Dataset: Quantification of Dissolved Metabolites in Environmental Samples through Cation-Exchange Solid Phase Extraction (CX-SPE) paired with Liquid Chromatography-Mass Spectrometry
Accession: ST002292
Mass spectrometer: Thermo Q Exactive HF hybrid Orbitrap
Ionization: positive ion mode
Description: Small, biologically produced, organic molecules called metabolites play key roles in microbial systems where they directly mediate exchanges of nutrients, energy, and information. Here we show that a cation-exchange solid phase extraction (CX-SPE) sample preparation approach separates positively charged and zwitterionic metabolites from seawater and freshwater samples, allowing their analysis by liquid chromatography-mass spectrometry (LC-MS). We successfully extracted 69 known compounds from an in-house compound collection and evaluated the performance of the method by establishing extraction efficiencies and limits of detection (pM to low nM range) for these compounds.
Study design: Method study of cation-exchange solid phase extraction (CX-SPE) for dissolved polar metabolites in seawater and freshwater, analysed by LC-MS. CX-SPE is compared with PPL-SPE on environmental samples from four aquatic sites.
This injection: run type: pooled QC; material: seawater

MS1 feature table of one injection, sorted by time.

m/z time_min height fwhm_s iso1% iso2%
177.113 5.91 3.7e4 31 - -
181.109 5.91 3.7e4 9 - -
198.185 5.91 3.4e4 90 - -
180.113 5.91 3.3e4 23 - -
410.374 5.91 3.3e4 50 - -
121.029 5.91 2.9e4 37 - -
416.215 5.91 2.8e4 28 - -
218.211 5.91 2.8e4 43 - -
397.398 5.91 2.6e4 15 - -
141.113 5.91 2.2e4 36 - -
227.621 5.91 2.2e4 68 - -
153.066 5.91 2.2e4 29 - -
105.034 5.91 2.0e4 42 - -
138.969 5.91 1.9e4 23 - -
406.223 5.91 1.7e4 8 - -
445.383 5.92 5.3e4 291 - -
590.064 5.92 4.2e4 18 - -
407.050 5.92 3.4e4 225 - -
126.078 5.92 3.3e4 44 - -
403.234 5.92 3.1e4 31 - -
398.125 5.92 3.0e4 118 - -
540.535 5.92 2.9e4 70 - -
244.264 5.92 2.8e4 76 - -
149.014 5.92 2.5e4 67 - -
255.207 5.92 2.4e4 52 - -
216.095 5.92 2.1e4 7 - -
464.993 5.92 2.1e4 22 - -
288.144 5.92 2.1e4 7 - -
401.207 5.92 2.0e4 12 - -
216.067 5.92 2.0e4 30 - -
94.053 5.92 1.8e4 30 - -
279.159 5.94 3.0e4 13 - -
229.199 5.94 2.9e4 324 - -
178.986 5.94 2.1e4 16 - -
105.070 5.94 2.0e4 6 - -
410.183 5.94 1.9e4 19 - -
388.254 5.94 1.9e4 8 - -
370.234 5.94 1.8e4 48 - -
289.176 5.94 1.7e4 14 - -
411.260 5.95 3.3e4 55 - -
180.160 5.95 3.1e4 297 - -
240.232 5.95 2.1e4 8 - -
398.265 5.95 2.0e4 20 - -
261.160 5.95 2.0e4 7 - -
388.196 5.95 1.7e4 10 - -
132.056 5.97 2.3e4 53 - -
136.022 5.98 4.6e4 124 - -
512.504 5.98 3.3e4 236 - -
144.081 5.98 2.8e4 22 - -
141.509 5.98 2.2e4 12 - -
149.060 5.98 2.1e4 9 - -
663.453 5.98 2.1e4 5 - -
275.104 5.98 1.8e4 7 - -
224.100 6.00 2.9e4 310 - -
140.959 6.00 2.3e4 67 - -
251.985 6.00 1.8e4 17 - -
302.139 6.00 1.8e4 16 - -
406.057 6.00 1.7e4 22 - -
84.045 6.02 4.0e4 71 - -
163.056 6.02 2.4e4 25 - -
108.045 6.02 1.6e4 9 - -
506.040 6.03 3.0e4 48 - -
158.118 6.03 2.7e4 40 - -
151.033 6.03 2.4e4 78 - -
78.956 6.03 2.4e4 12 - -
213.160 6.03 2.2e4 8 - -
167.118 6.03 2.2e4 31 - -
242.285 6.03 2.1e4 31 - -
420.121 6.05 1.0e5 139 - -
300.202 6.05 2.6e4 16 - -
250.941 6.05 2.1e4 17 - -
240.142 6.05 2.0e4 25 - -
165.139 6.05 1.8e4 14 - -
352.321 6.05 1.8e4 12 - -
148.097 6.05 1.8e4 7 - -
476.307 6.05 1.7e4 5 - -
140.068 6.06 8.5e4 23 - -
196.108 6.06 4.5e4 23 - -
119.061 6.06 4.0e4 27 - -
102.055 6.06 3.8e4 59 - -
324.077 6.06 2.1e4 21 - -
212.164 6.06 2.0e4 15 - -
82.053 6.06 1.9e4 35 - -
353.207 6.08 4.1e4 146 - -
484.058 6.08 2.9e4 219 - -
294.134 6.08 2.2e4 31 - -
244.118 6.08 1.8e4 12 - -
141.509 6.09 1.6e4 5 - -
127.070 6.11 9.3e4 20 - -
148.048 6.11 6.0e4 18 - -
294.033 6.11 4.2e4 42 - -
122.060 6.11 2.7e4 26 - -
352.047 6.11 2.6e4 27 - -
340.123 6.11 2.6e4 59 - -
150.091 6.11 2.2e4 22 - -
140.640 6.11 2.1e4 5 - -
344.228 6.11 2.0e4 14 - -
308.197 6.11 2.0e4 21 - -
185.123 6.11 2.0e4 9 - -
439.211 6.11 1.9e4 6 - -
